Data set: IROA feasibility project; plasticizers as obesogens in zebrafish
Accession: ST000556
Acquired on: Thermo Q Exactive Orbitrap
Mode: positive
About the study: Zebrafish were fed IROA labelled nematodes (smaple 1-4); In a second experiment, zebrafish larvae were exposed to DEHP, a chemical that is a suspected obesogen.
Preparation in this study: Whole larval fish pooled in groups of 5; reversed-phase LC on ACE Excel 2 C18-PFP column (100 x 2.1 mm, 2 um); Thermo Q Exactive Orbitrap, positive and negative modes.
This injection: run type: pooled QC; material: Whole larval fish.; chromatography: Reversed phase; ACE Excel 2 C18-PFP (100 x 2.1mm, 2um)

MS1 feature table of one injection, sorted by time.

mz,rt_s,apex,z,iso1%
143.534,375,1.7e5,-,-
77.038,375,4.8e5,-,-
166.313,375,3.0e5,-,-
167.148,375,1.8e5,-,-
250.039,375,4.5e5,-,-
131.081,375,3.3e5,-,-
263.106,376,5.6e5,1,14
102.128,376,3.8e5,-,-
169.094,376,1.9e5,-,-
130.966,377,3.4e5,-,-
125.024,377,2.2e5,-,-
113.964,377,3.3e5,-,-
118.123,377,2.0e5,-,-
158.961,377,9.1e5,-,-
111.039,377,6.2e5,-,-
186.956,377,1.4e5,-,-
88.023,378,1.2e6,-,-
328.103,379,3.9e5,1,15
345.128,379,3.1e5,1,16
183.528,379,2.7e5,2,16
204.042,379,2.4e5,2,19
192.533,379,2.2e5,2,14
350.085,379,1.9e5,1,16
169.097,381,7.4e5,1,7
161.597,382,6.5e5,2,16
212.091,384,3.7e5,1,12
181.094,384,5.2e5,1,8
117.091,386,2.5e5,-,-
135.102,386,2.6e5,1,6
152.128,386,2.4e5,1,6
144.102,387,6.4e5,1,7
146.117,388,4.1e5,1,8
116.546,388,2.6e5,-,-
171.065,388,1.9e5,1,10
219.079,389,4.4e5,1,9
219.133,389,4.3e5,1,11
185.627,389,2.3e5,-,-
184.040,389,1.7e5,-,-
136.076,390,2.5e5,1,9
192.065,390,8.7e5,1,11
229.639,390,2.8e5,2,21
123.080,390,1.4e5,-,-
202.144,391,1.6e5,1,9
193.047,392,4.9e5,1,8
188.091,392,2.9e5,1,9
216.123,392,2.4e5,1,11
254.160,392,1.4e5,1,14
122.547,392,4.6e5,-,-
206.139,392,1.5e5,-,-
228.120,392,1.4e5,-,-
170.045,392,6.3e5,1,7
167.056,393,1.3e6,1,6
187.094,394,4.7e5,1,6
144.102,395,3.5e5,1,8
171.112,396,6.1e5,1,10
152.071,396,2.9e5,1,7
128.054,397,3.2e5,-,-
150.049,397,2.2e5,2,15
139.073,397,1.0e6,1,6
99.080,397,5.3e5,1,7
119.049,397,4.8e5,-,-
116.546,397,3.2e5,-,-
107.541,397,3.0e5,-,-
242.099,397,1.5e5,1,12
124.087,397,1.3e5,-,-
158.081,398,1.1e6,1,7
127.075,398,9.3e5,1,7
167.068,398,6.7e5,1,7
145.086,398,4.0e5,1,8
162.112,398,2.1e5,1,8
180.063,398,1.9e5,1,8
246.145,398,1.6e5,1,9
203.138,398,1.4e5,1,13
194.118,398,8.7e5,-,-
134.045,399,2.5e5,1,4
195.122,399,1.2e6,1,8
240.180,399,3.5e5,1,12
276.144,399,2.0e5,1,15
176.972,400,1.6e5,-,-
101.071,400,2.2e5,-,-
221.092,400,2.0e5,1,13
262.165,401,4.0e5,1,13
160.097,401,1.8e5,1,8
240.121,403,2.4e5,1,13
82.537,403,5.4e5,-,-
146.117,404,1.1e6,1,8
305.085,404,3.0e5,1,13
151.062,404,2.3e5,1,6
283.104,404,1.8e5,1,13
227.102,404,1.7e5,1,11
202.144,404,3.1e5,1,11
367.149,404,2.1e5,1,18
147.076,405,2.1e5,1,6
173.129,405,2.8e5,1,8
240.102,406,6.3e5,1,18
262.083,406,2.6e5,1,17
247.128,406,1.5e5,1,10
233.126,407,6.2e5,2,23
260.149,408,2.7e5,1,15
177.112,408,3.4e5,1,8
159.102,408,3.0e5,1,8
199.094,408,1.7e5,1,7
115.075,408,1.4e6,1,6
141.091,408,5.7e5,1,8
127.047,408,2.4e5,-,-
286.103,409,2.0e5,1,13
154.061,409,1.7e5,-,-
135.102,409,5.4e5,1,6
189.123,409,5.2e5,1,8
157.083,409,4.7e5,1,7
237.158,409,2.7e5,2,24
129.030,409,1.5e5,-,-
140.037,410,1.3e6,-,-
123.044,410,5.9e5,1,8
204.122,410,5.9e5,1,10
238.038,410,2.3e5,1,9
178.038,410,2.3e5,2,20
119.523,410,1.8e5,-,-
140.538,410,1.5e5,-,-
137.534,410,6.5e5,-,-
138.091,410,5.7e5,1,8
233.149,410,4.4e5,1,11
195.077,410,1.4e5,1,10
152.070,410,4.3e5,1,8
231.170,410,1.4e5,1,14
228.134,411,1.5e5,2,26
232.027,411,6.2e5,1,8
99.513,411,3.2e5,-,-
189.102,412,1.7e5,-,-
221.092,413,3.8e5,1,11
92.522,413,3.0e5,-,-
111.044,414,2.2e5,1,6
180.102,414,2.2e5,1,12
213.098,414,1.5e5,1,7
129.055,415,1.8e5,-,-
203.091,415,7.1e5,1,10
225.072,415,5.6e5,1,11
141.536,415,5.0e5,-,-
220.118,415,4.3e5,1,12
150.541,415,3.2e5,2,13
149.059,415,2.4e5,1,8
248.148,415,1.7e5,1,13
170.118,415,1.4e5,-,-
230.138,416,1.7e5,-,-
183.100,416,2.2e5,1,9
143.106,416,2.1e5,-,-
295.006,417,1.9e5,1,11
173.129,417,3.9e5,1,9
127.075,417,2.4e5,1,8
231.133,417,3.3e5,1,10
159.065,417,1.7e5,1,8
173.081,417,2.8e5,1,9
155.070,417,1.8e5,-,-
191.092,417,1.7e5,1,10
157.086,418,1.6e5,1,10
230.186,418,3.6e5,1,12
311.122,419,1.9e5,1,16
160.097,419,8.1e5,1,8
145.035,419,3.5e5,-,-
189.102,419,5.1e5,1,12
261.143,419,1.5e5,1,21
151.040,420,7.1e5,2,13
271.040,420,9.9e5,1,9
261.012,420,7.6e5,1,7
148.537,420,4.0e5,-,-
182.069,420,2.4e5,-,-
139.532,420,2.1e5,-,-
220.558,420,1.5e5,2,20
195.113,420,9.9e5,1,11
231.170,421,7.0e5,1,13
100.510,422,1.5e5,-,-
129.055,422,1.0e6,1,6
111.044,422,9.0e5,1,7
134.036,422,8.3e5,-,-
122.528,422,7.4e5,-,-
101.060,422,4.3e5,-,-
147.065,422,3.3e5,1,7
169.047,422,2.5e5,1,7
131.534,422,1.7e5,-,-
185.080,422,1.3e6,1,10
134.044,422,2.0e5,-,-
257.059,422,1.4e5,-,-
178.123,423,2.4e5,-,-
312.129,423,1.7e5,1,12
125.031,423,1.9e5,-,-
174.053,423,8.6e5,1,8
136.539,423,2.7e5,-,-
239.148,424,9.3e5,1,9
261.131,424,8.3e5,1,10
256.176,424,4.5e5,1,14
284.207,424,2.3e5,1,16
167.070,424,7.7e5,1,10
220.118,424,5.4e5,1,9
225.072,424,5.3e5,1,10
150.542,424,5.0e5,2,13
203.092,424,4.6e5,1,11
139.076,424,4.2e5,1,9
136.073,424,4.2e5,1,7
162.050,424,2.6e5,2,15
141.536,424,2.3e5,-,-
193.094,425,1.2e6,1,8
113.060,425,8.2e5,1,6
171.113,425,6.9e5,1,9
154.086,425,4.0e5,1,9
126.091,425,3.2e5,1,7
126.039,425,1.8e5,-,-
89.507,425,1.5e5,-,-
182.080,425,1.7e5,1,8
223.108,425,1.5e5,1,11
160.097,426,9.4e5,1,9
142.086,426,2.0e5,1,7
201.109,427,1.8e5,1,8
231.120,427,4.4e5,1,10
209.138,427,3.1e5,1,11
167.070,428,1.1e6,1,10
220.118,428,8.9e5,1,10
225.072,428,8.2e5,1,10
150.541,428,6.5e5,2,12
139.076,428,6.2e5,1,8
162.050,428,4.8e5,2,14
141.536,428,3.5e5,-,-
203.092,428,2.9e5,1,11
158.117,428,3.1e5,1,9
230.138,429,3.4e5,1,11
214.090,429,2.1e5,1,11
399.233,430,2.5e5,1,21
261.143,430,3.2e5,1,12
275.109,431,1.9e5,1,11
196.060,431,3.2e5,1,10
121.028,431,3.1e5,1,9
89.507,431,1.6e5,-,-
255.133,431,1.6e5,1,13
92.522,433,3.3e5,-,-
231.170,433,3.8e5,1,12
168.063,433,2.3e5,1,8
197.066,434,5.5e5,1,8
88.040,434,2.2e5,1,5
267.170,434,1.7e5,1,17
181.084,434,2.3e5,1,8
141.091,434,2.0e5,1,7
192.069,436,3.9e5,-,-
139.076,436,6.1e5,1,9
161.057,436,2.2e5,1,11
351.525,437,3.8e5,3,46
196.096,437,2.2e5,1,10
89.507,437,1.5e5,-,-
166.086,438,1.3e6,1,10
158.117,438,1.2e6,1,8
127.039,438,2.3e5,1,6
213.109,438,1.9e5,1,9
173.117,438,4.6e5,1,8
155.107,438,3.6e5,1,10
191.128,438,3.6e5,1,10
141.091,438,2.6e5,1,8
135.554,438,1.5e5,-,-
181.084,439,3.4e5,1,8
159.102,439,1.5e5,1,8
88.076,439,1.5e5,-,-
127.075,439,2.4e5,-,-
300.201,440,9.1e5,1,14
305.156,440,5.0e5,1,13
283.174,440,4.9e5,1,13
153.127,440,5.5e5,1,12
135.117,440,1.6e5,1,11
276.135,441,2.0e5,1,16
89.507,441,1.4e5,-,-
146.980,441,1.4e5,-,-
122.547,442,7.0e5,-,-
253.117,442,1.9e5,-,-
135.554,442,1.4e5,-,-
191.128,442,5.7e5,1,8
173.117,442,5.0e5,1,10
155.107,442,4.3e5,1,10
150.127,442,1.3e6,1,12
213.109,442,2.6e5,1,9
89.507,442,1.8e5,-,-
203.053,442,5.7e5,1,7
160.045,443,5.7e5,2,12
171.553,443,5.2e5,2,17
182.069,443,3.8e5,-,-
199.987,443,2.8e5,-,-
271.040,443,2.5e5,-,-
192.138,443,3.8e5,1,11
151.040,443,2.6e5,2,17
111.541,443,1.4e5,-,-
254.137,443,8.7e5,1,13
233.095,443,4.4e5,1,10
101.528,443,1.6e5,-,-
126.055,443,2.7e5,1,7
152.070,443,1.8e5,1,8
236.127,444,1.5e5,1,14
196.060,445,6.9e5,1,10
121.028,445,2.5e5,1,8
253.163,445,1.9e5,1,15
275.146,445,1.8e5,1,14
194.118,446,1.9e5,1,15
197.128,447,4.2e5,1,12
239.088,447,4.0e5,1,10
148.544,447,3.4e5,-,-
217.107,447,2.9e5,1,12
314.179,447,1.9e5,1,15
181.084,447,4.5e5,1,8
176.128,447,1.9e5,-,-
234.133,447,1.8e5,1,12
157.549,447,1.5e5,2,14
319.136,447,1.5e5,1,12
159.102,447,5.1e5,1,9
141.091,447,4.9e5,1,8
181.060,448,3.8e5,1,8
202.086,448,2.2e5,-,-
191.128,448,1.6e5,1,9
155.107,448,1.6e5,-,-
152.070,448,6.4e5,1,9
89.507,448,1.7e5,-,-
144.541,448,1.2e6,1,2
115.039,448,5.1e5,1,5
152.036,448,3.9e5,2,12
254.137,448,2.2e5,1,12
156.049,449,6.1e5,2,13
140.528,449,5.3e5,-,-
135.536,449,5.1e5,-,-
148.112,449,1.9e5,-,-
165.139,449,1.8e5,-,-
231.170,449,9.2e5,1,12
223.108,449,4.3e5,1,11
211.082,450,1.5e5,-,-
239.088,450,7.7e5,1,10
160.133,450,3.7e5,1,10
199.096,450,3.4e5,-,-
276.181,450,2.6e5,1,17
217.107,450,1.9e5,1,13
163.057,451,9.1e5,2,16
154.052,451,5.5e5,2,17
224.080,451,4.3e5,2,19
143.045,451,3.0e5,-,-
131.036,451,2.5e5,-,-
140.041,451,2.2e5,-,-
133.539,451,2.2e5,-,-
284.080,451,1.9e5,1,11
215.075,451,1.6e5,-,-
134.555,451,1.5e5,-,-
105.070,451,1.4e5,-,-
125.059,451,1.8e5,-,-
173.117,452,2.1e5,1,10
191.128,452,2.0e5,1,10
156.102,452,1.1e6,1,8
349.183,452,5.3e5,1,14
171.993,452,4.6e5,-,-
327.200,452,4.5e5,1,17
153.091,452,2.6e5,1,10
245.135,452,2.4e5,1,14
178.084,452,2.1e5,1,9
229.118,452,1.8e5,-,-
179.581,452,1.7e5,2,15
165.054,452,1.5e5,-,-
267.134,452,1.4e5,1,17
181.084,453,2.4e5,1,8
171.065,453,2.4e5,1,8
168.073,453,1.8e5,2,14
141.091,453,7.2e5,1,8
159.102,453,4.0e5,1,9
176.128,453,1.8e5,1,13
216.123,453,6.8e5,1,10
141.536,453,5.8e5,-,-
167.070,453,3.4e5,-,-
121.065,453,2.8e5,1,10
155.107,453,1.4e5,-,-
153.044,453,6.0e5,2,14
149.060,453,5.6e5,1,11
203.092,453,5.6e5,1,10
391.134,453,4.6e5,1,20
245.113,453,2.8e5,-,-
150.542,453,1.5e5,-,-
214.107,453,1.5e5,1,13
244.663,454,3.3e5,2,26
224.091,455,2.4e5,1,13
171.099,455,1.3e6,1,7
115.075,455,8.0e5,1,7
149.117,455,7.8e5,1,8
127.047,455,2.3e5,-,-
199.096,455,2.7e5,1,11
190.107,455,2.5e5,-,-
194.175,455,1.5e5,1,11
140.068,456,9.2e5,1,6
213.073,456,7.7e5,1,9
144.541,456,6.6e5,-,-
156.049,456,4.1e5,2,13
115.039,456,3.8e5,1,5
129.055,456,2.8e5,1,5
135.536,456,2.7e5,-,-
202.090,456,1.8e5,-,-
89.507,456,1.7e5,-,-
179.068,457,8.7e5,1,8
157.086,457,8.6e5,1,9
174.113,457,5.4e5,1,9
202.144,457,2.6e5,1,14
170.081,457,2.5e5,-,-
139.076,457,1.9e5,-,-
129.091,457,7.0e5,1,7
92.522,457,3.4e5,-,-
